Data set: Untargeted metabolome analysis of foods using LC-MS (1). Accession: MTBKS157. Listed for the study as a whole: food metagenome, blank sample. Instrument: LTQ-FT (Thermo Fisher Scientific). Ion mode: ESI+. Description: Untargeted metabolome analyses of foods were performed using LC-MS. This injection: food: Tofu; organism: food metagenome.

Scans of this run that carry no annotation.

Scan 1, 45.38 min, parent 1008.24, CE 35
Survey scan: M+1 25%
929.767|13,
953.630|9,
958.174|7,
962.028|100,
971.992|11,
977.010|8,
981.427|9,
984.567|10,
985.330|6,
986.572|20,
987.497|12,
989.710|9,
991.760|16,
992.660|13

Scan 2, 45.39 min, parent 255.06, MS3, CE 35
136.990|41,
144.920|5,
199.126|100,
210.887|7,
227.048|64,
237.166|22

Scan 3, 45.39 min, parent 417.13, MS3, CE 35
255.144|100

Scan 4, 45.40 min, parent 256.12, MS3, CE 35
137.061|47,
137.976|50,
139.025|11,
144.983|12,
158.217|10,
199.114|22,
200.041|100,
201.074|32,
213.160|7,
227.101|12,
228.157|74,
229.146|14,
238.114|22,
239.173|21

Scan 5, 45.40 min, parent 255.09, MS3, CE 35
136.980|69,
137.980|24,
145.046|15,
148.962|7,
199.108|100,
200.020|92,
209.026|12,
210.050|11,
211.023|8,
214.173|7,
227.038|65,
228.179|79,
237.116|36,
238.160|23

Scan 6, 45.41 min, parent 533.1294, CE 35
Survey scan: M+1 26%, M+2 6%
285.157|100

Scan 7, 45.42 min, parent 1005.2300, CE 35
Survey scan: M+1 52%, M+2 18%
455.422|22,
509.097|36,
550.287|15,
649.527|32,
669.481|17,
674.720|47,
693.576|24,
711.284|36,
757.137|10,
927.411|81,
961.013|100,
987.592|12,
991.447|24

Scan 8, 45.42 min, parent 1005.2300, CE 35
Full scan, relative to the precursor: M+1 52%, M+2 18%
639.022|10,
694.431|17,
718.341|6,
757.985|21,
765.711|25,
796.458|8,
869.699|6,
954.768|83,
980.616|13,
983.943|100,
985.315|21,
988.504|7

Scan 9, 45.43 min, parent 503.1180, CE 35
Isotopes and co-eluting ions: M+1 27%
255.149|80,
256.117|100,
257.169|16

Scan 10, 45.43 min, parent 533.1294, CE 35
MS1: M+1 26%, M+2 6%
285.101|87,
286.130|100,
287.062|52

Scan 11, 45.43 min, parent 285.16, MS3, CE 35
144.945|7,
167.029|7,
197.106|4,
225.081|15,
229.126|18,
257.124|10,
270.051|100

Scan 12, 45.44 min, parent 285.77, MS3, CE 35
144.930|7,
167.004|6,
225.012|13,
229.121|17,
257.051|12,
270.120|100

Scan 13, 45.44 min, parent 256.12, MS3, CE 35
136.939|53,
138.023|42,
139.021|13,
146.833|6,
185.820|6,
199.048|18,
200.082|100,
201.157|36,
210.139|7,
227.106|7,
228.083|52,
229.119|20,
238.121|30,
239.160|14

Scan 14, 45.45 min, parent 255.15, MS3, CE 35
136.967|52,
138.032|15,
144.888|12,
156.907|5,
199.054|100,
200.135|67,
211.198|6,
212.038|4,
227.048|40,
228.150|61,
237.093|14,
238.083|19

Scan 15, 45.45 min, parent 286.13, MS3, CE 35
144.991|5,
167.150|6,
198.082|6,
226.174|16,
227.136|5,
230.185|21,
231.044|5,
257.144|5,
258.088|10,
269.287|4,
270.038|7,
271.085|100,
272.150|41

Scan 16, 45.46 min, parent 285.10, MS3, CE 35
144.917|9,
166.976|10,
225.050|16,
226.047|9,
229.031|20,
230.204|20,
257.074|13,
258.088|9,
270.060|83,
271.072|100

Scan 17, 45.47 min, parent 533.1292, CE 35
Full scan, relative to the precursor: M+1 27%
285.100|100

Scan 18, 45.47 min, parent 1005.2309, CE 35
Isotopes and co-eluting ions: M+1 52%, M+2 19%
636.001|22,
821.493|35,
869.718|33,
905.368|18,
927.518|17,
936.301|36,
955.233|23,
959.977|44,
979.499|60,
980.631|27,
983.650|24,
984.925|22,
989.943|82,
991.618|100

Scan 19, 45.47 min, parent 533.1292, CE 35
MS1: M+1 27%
285.123|66,
286.140|100,
287.126|16

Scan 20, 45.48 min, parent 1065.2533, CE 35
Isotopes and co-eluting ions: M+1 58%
477.172|11,
558.200|15,
643.446|57,
672.688|16,
883.823|69,
916.163|12,
931.430|64,
933.007|9,
936.065|16,
940.720|22,
983.947|15,
1021.395|39,
1047.340|19,
1054.341|100

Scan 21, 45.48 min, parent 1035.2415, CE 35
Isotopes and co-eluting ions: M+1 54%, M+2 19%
445.298|22,
498.294|27,
748.676|24,
764.081|30,
830.959|81,
899.613|24,
901.051|43,
938.284|49,
957.530|27,
982.624|19,
990.377|100,
996.287|28,
998.796|31,
1021.040|36

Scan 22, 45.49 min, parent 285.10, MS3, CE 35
145.074|7,
167.065|10,
225.141|13,
229.168|18,
257.120|10,
270.124|100

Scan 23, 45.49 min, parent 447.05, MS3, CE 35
198.992|24,
285.115|100

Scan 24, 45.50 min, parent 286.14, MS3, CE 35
146.071|5,
167.110|4,
226.122|12,
230.127|17,
258.116|13,
270.184|8,
271.083|100,
272.174|12

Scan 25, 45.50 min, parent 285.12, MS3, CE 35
144.974|8,
164.954|4,
167.073|8,
197.151|8,
224.985|15,
226.260|6,
229.233|22,
230.190|19,
242.098|6,
254.084|4,
256.999|12,
257.987|12,
270.102|100,
271.135|85

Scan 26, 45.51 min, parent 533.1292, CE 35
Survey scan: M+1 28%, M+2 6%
285.132|100

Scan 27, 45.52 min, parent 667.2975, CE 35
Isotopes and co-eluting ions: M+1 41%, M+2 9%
452.354|13,
478.287|12,
496.171|7,
510.223|64,
599.358|5,
617.222|10,
631.228|8,
635.305|100,
649.316|6

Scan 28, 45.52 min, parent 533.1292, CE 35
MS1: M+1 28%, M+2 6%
285.143|63,
286.115|100,
287.108|13

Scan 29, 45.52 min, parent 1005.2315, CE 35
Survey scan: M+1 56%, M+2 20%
387.394|20,
664.330|23,
695.133|35,
708.020|21,
724.095|29,
784.949|23,
824.408|21,
942.890|33,
954.722|59,
969.406|37,
977.148|93,
980.576|22,
983.205|71,
991.324|100

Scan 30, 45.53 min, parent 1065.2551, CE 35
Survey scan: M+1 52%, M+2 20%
359.129|8,
571.110|7,
760.226|19,
815.858|36,
928.158|11,
978.580|35,
979.447|14,
1024.762|100

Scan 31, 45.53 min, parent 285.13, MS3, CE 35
144.963|6,
167.033|6,
225.083|13,
229.174|22,
257.097|8,
270.038|100

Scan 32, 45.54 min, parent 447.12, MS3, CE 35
285.252|100,
414.157|21

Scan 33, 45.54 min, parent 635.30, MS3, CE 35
337.197|7,
401.275|24,
452.321|100,
476.235|8,
478.291|26,
494.339|8,
496.012|12,
575.382|7,
591.331|12,
599.336|18,
617.326|61

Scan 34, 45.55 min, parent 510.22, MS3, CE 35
337.202|35,
369.179|18,
370.279|4,
478.175|100

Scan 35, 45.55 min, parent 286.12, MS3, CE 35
145.070|8,
225.393|6,
226.159|11,
227.144|7,
230.136|16,
231.147|10,
254.920|6,
258.283|10,
259.252|10,
268.135|4,
269.041|5,
270.165|4,
271.088|100,
272.132|52

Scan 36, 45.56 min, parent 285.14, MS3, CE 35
144.988|8,
146.010|6,
166.946|8,
225.093|11,
226.190|15,
229.124|15,
230.214|13,
257.099|13,
258.139|9,
268.227|5,
270.095|98,
271.078|100

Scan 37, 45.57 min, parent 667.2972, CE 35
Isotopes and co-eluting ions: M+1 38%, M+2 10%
452.275|13,
478.238|11,
496.169|8,
510.224|69,
599.259|4,
607.292|5,
617.227|9,
631.328|8,
635.330|100,
649.297|5

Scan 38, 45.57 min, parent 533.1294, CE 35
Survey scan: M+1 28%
285.109|100,
286.152|21

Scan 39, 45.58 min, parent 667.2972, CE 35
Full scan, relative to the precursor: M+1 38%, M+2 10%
452.276|12,
453.277|4,
478.210|9,
479.259|4,
496.079|8,
510.233|63,
511.233|25,
607.303|4,
617.218|7,
618.265|4,
631.246|8,
635.343|100,
636.311|49,
649.260|5

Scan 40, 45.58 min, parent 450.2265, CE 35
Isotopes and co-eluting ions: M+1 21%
304.157|15,
321.137|100

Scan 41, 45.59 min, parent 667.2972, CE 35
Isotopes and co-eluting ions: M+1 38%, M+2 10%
453.275|12,
454.403|5,
479.261|6,
480.278|6,
497.120|6,
510.253|15,
511.208|52,
512.249|28,
618.309|6,
619.445|5,
632.255|7,
635.420|7,
636.345|100,
637.293|78

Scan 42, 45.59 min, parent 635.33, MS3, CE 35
337.118|9,
401.237|27,
452.255|100,
476.303|4,
478.200|24,
494.354|12,
496.262|9,
575.356|7,
591.258|7,
599.345|18,
617.213|59

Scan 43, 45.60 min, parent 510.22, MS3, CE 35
337.155|33,
369.186|16,
478.154|100

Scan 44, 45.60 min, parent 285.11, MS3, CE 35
144.988|6,
166.978|8,
225.008|11,
229.183|19,
230.192|4,
257.043|9,
270.065|100,
271.068|21

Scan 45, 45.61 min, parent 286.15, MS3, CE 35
167.278|4,
226.101|10,
230.204|21,
258.191|8,
268.151|5,
270.057|7,
271.169|100

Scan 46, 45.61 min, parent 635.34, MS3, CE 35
337.148|9,
401.219|32,
452.279|100,
476.298|8,
478.290|23,
494.267|12,
496.020|12,
575.299|8,
591.333|10,
599.388|15,
617.219|64

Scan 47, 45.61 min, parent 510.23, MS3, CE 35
337.107|34,
369.209|20,
370.332|4,
478.220|100

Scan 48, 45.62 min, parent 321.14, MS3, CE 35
144.068|5,
285.968|5,
303.271|21,
304.155|100

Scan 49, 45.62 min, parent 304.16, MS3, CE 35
126.013|46,
143.926|100,
157.940|9,
176.036|42,
194.062|6,
286.155|45

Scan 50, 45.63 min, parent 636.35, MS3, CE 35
337.226|7,
338.204|7,
401.150|16,
402.185|21,
452.299|37,
453.338|88,
477.474|7,
479.374|30,
495.398|12,
497.101|13,
576.434|8,
592.451|16,
600.444|28,
618.269|100

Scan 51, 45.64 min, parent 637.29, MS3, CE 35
401.297|15,
402.272|19,
403.302|31,
452.214|22,
453.268|39,
454.260|100,
479.220|15,
480.336|21,
496.375|23,
498.122|14,
577.429|13,
593.348|17,
601.455|29,
619.251|90

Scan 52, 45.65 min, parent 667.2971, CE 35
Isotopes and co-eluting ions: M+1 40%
452.275|13,
478.219|12,
496.121|7,
510.236|65,
599.364|4,
617.270|8,
631.203|6,
635.324|100,
649.326|4

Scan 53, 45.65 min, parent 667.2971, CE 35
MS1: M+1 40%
452.291|12,
453.394|9,
478.171|8,
479.241|9,
496.074|8,
510.192|60,
511.195|42,
600.348|5,
617.250|7,
618.386|9,
631.263|5,
632.292|7,
635.340|100,
636.302|86

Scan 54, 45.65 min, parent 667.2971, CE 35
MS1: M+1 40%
453.300|9,
454.334|8,
479.166|8,
480.286|8,
497.178|5,
510.398|20,
511.320|57,
512.353|42,
608.245|6,
619.271|9,
632.298|5,
633.267|7,
636.266|100,
637.315|99

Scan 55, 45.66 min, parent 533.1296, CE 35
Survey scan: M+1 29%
285.131|100,
286.119|11

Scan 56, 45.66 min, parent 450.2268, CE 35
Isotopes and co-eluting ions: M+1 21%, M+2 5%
304.103|13,
321.152|100

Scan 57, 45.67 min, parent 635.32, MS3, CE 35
337.221|8,
401.250|36,
452.292|100,
476.335|9,
478.244|31,
494.268|11,
496.057|11,
575.333|5,
591.211|10,
599.278|19,
617.253|76

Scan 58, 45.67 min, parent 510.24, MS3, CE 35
337.158|32,
369.213|16,
478.136|100

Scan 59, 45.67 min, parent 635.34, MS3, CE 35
337.141|13,
401.193|20,
452.290|100,
476.267|6,
478.267|28,
494.263|9,
496.265|7,
575.402|8,
591.285|5,
599.359|15,
617.209|55

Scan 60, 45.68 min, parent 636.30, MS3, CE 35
337.200|6,
338.208|7,
401.258|14,
402.202|22,
452.239|42,
453.223|100,
477.405|7,
478.486|9,
479.249|21,
495.261|12,
497.247|14,
592.284|16,
600.331|20,
618.280|93
